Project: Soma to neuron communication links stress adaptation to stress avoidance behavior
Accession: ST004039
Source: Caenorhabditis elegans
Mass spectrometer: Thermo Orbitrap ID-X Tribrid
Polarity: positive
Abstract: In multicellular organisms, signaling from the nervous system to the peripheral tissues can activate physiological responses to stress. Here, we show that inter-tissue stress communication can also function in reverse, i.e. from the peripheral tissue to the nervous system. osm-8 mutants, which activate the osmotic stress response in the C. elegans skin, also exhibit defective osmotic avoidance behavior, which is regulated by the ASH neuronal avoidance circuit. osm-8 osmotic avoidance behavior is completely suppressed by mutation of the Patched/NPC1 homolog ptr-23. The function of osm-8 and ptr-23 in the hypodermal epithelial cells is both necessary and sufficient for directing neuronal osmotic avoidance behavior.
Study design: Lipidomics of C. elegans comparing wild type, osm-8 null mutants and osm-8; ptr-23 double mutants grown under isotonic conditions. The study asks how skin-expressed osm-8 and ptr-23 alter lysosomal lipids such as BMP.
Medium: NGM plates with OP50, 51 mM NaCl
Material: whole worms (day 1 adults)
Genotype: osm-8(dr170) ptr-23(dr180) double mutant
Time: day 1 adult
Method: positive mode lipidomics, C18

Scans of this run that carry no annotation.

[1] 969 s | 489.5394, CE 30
(59.0603 100)  (63.0351 35)  (88.1122 74)  (249.0594 38)

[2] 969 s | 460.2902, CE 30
(59.0606 40)  (60.0470 35)  (66.9467 29)  (73.9463 27)  (88.1117 66)  (119.0855 41)  (159.0651 100)  (305.3181 31)  (383.3138 59)

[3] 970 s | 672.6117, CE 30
(83.0389 30)  (89.0597 100)  (133.0866 80)  (313.3552 35)  (324.0750 35)

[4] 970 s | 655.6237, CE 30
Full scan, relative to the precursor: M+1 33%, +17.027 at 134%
(75.1387 95)  (143.2216 85)  (491.3855 100)

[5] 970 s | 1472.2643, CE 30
(184.0732 12)  (226.9117 8)  (325.2712 30)  (354.4059 7)  (392.2893 11)  (399.4418 7)  (615.5699 100)  (616.5811 13)  (640.1831 7)  (784.7183 8)  (816.5798 7)  (867.4071 7)

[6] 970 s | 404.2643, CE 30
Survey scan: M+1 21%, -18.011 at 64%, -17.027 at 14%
(75.9089 56)  (88.1120 100)  (102.1274 55)  (127.8777 44)  (337.7839 49)

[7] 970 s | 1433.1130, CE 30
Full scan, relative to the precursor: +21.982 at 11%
(307.3013 8)  (325.2733 100)  (326.2754 28)  (392.2941 17)  (393.2943 8)  (575.5408 7)  (577.5497 12)  (968.9224 6)

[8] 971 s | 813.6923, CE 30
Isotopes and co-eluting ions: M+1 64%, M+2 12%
(105.9525 3)  (109.1099 3)  (184.0730 100)  (185.0777 7)  (563.7003 3)

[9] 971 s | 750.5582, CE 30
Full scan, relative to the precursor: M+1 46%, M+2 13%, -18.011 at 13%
(88.1120 100)  (292.2091 4)  (324.8701 4)  (387.2522 4)

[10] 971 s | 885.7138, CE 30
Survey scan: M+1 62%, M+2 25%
(162.0394 100)  (182.9684 58)  (184.0745 63)  (315.2805 49)  (398.4004 51)  (703.5624 53)

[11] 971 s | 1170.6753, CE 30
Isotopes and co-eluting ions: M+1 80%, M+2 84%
(127.9383 83)  (133.0652 100)  (133.9985 97)

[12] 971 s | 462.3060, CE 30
(59.0603 73)  (88.1120 100)  (102.1278 73)  (114.0003 51)  (121.8970 56)  (237.2562 56)  (353.7918 58)

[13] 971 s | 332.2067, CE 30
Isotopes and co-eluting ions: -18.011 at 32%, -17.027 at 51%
(59.9753 72)  (78.0840 73)  (88.1122 92)  (167.1058 100)

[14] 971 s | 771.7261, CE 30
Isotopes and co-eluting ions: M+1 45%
(81.0699 2)  (83.0853 1)  (86.0965 3)  (95.0853 2)  (97.1009 2)  (102.1275 1)  (109.1009 2)  (111.1175 1)  (113.0597 2)  (121.1017 1)  (123.1167 1)  (124.9996 1)  (151.8562 1)  (184.0731 100)  (250.2537 4)  (251.2576 4)  (252.2613 1)  (631.5656 24)

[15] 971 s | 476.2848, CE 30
(59.0603 91)  (88.1116 100)  (94.4386 62)  (97.0648 64)  (133.3668 55)  (191.3245 56)

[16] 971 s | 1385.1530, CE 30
(184.0750 100)  (191.0130 67)  (320.7882 63)  (522.5995 63)

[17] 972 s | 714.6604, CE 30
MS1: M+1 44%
(85.0649 38)  (113.0599 100)  (173.0815 44)  (250.2532 60)  (251.2569 42)  (395.3184 53)  (555.9720 34)  (573.5818 49)

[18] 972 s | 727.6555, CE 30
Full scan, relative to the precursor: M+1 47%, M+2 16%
(109.1476 92)  (171.2058 92)  (473.4116 100)  (674.4290 100)

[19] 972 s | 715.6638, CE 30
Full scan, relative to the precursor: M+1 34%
(81.0698 4)  (83.0854 3)  (93.0696 2)  (95.0853 5)  (97.0644 2)  (97.1010 4)  (107.0854 2)  (109.1008 3)  (111.1165 2)  (121.1010 4)  (123.1166 1)  (135.1167 5)  (137.1324 1)  (149.1319 3)  (155.0102 1)  (233.2271 1)  (251.2371 1)  (294.3152 6)  (307.2997 4)  (325.2735 100)  (339.2898 1)  (392.2923 18)  (466.3266 1)  (575.5370 1)

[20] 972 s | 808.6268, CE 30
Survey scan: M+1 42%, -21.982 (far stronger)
(89.8480 5)  (184.0736 10)  (547.3087 2)  (808.6266 100)

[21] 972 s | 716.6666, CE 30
(79.0540 1)  (81.0698 5)  (83.0854 5)  (85.1011 1)  (93.0697 2)  (95.0853 5)  (97.0646 2)  (97.1010 4)  (107.0853 2)  (109.1010 3)  (111.1167 2)  (121.1008 4)  (123.1165 2)  (135.1167 4)  (149.1323 2)  (163.1476 1)  (233.2268 2)  (251.2366 1)  (294.3152 6)  (307.2998 3)  (325.2735 100)  (326.2770 10)  (392.2922 17)  (393.2945 1)  (575.5402 1)

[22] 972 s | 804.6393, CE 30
(86.0963 3)  (104.1068 2)  (124.9996 2)  (184.0733 100)  (185.0766 12)

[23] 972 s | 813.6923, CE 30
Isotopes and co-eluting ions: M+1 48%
(184.0428 3)  (184.0731 100)  (185.0760 3)  (293.0911 2)  (311.6913 2)  (353.0486 2)  (403.2129 2)

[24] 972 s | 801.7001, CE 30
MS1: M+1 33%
(86.0959 3)  (124.9997 2)  (184.0731 100)  (632.5688 3)

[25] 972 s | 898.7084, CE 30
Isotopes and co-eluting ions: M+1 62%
(94.0449 60)  (184.0743 100)  (250.4908 45)  (406.9273 50)

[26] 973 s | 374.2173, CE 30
(57.9312 37)  (68.4989 46)  (88.1117 100)  (195.6959 40)  (291.0230 44)

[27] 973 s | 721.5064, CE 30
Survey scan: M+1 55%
(85.1013 100)  (85.9566 55)  (111.0458 59)  (277.0694 73)  (461.4180 66)  (579.5537 86)  (580.5648 61)

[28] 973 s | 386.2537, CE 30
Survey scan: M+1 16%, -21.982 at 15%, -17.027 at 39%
(88.1119 100)  (102.1277 62)  (109.0641 33)  (127.9099 25)

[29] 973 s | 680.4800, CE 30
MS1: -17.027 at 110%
(165.9111 50)  (186.1806 58)  (341.6749 51)  (455.1493 58)  (496.2623 81)  (608.3945 100)  (668.1293 60)

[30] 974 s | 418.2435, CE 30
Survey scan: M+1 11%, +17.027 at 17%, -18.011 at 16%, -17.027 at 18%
(59.0600 42)  (74.0964 75)  (88.1118 100)  (102.1275 37)  (129.8526 34)  (325.1163 36)  (350.9880 33)
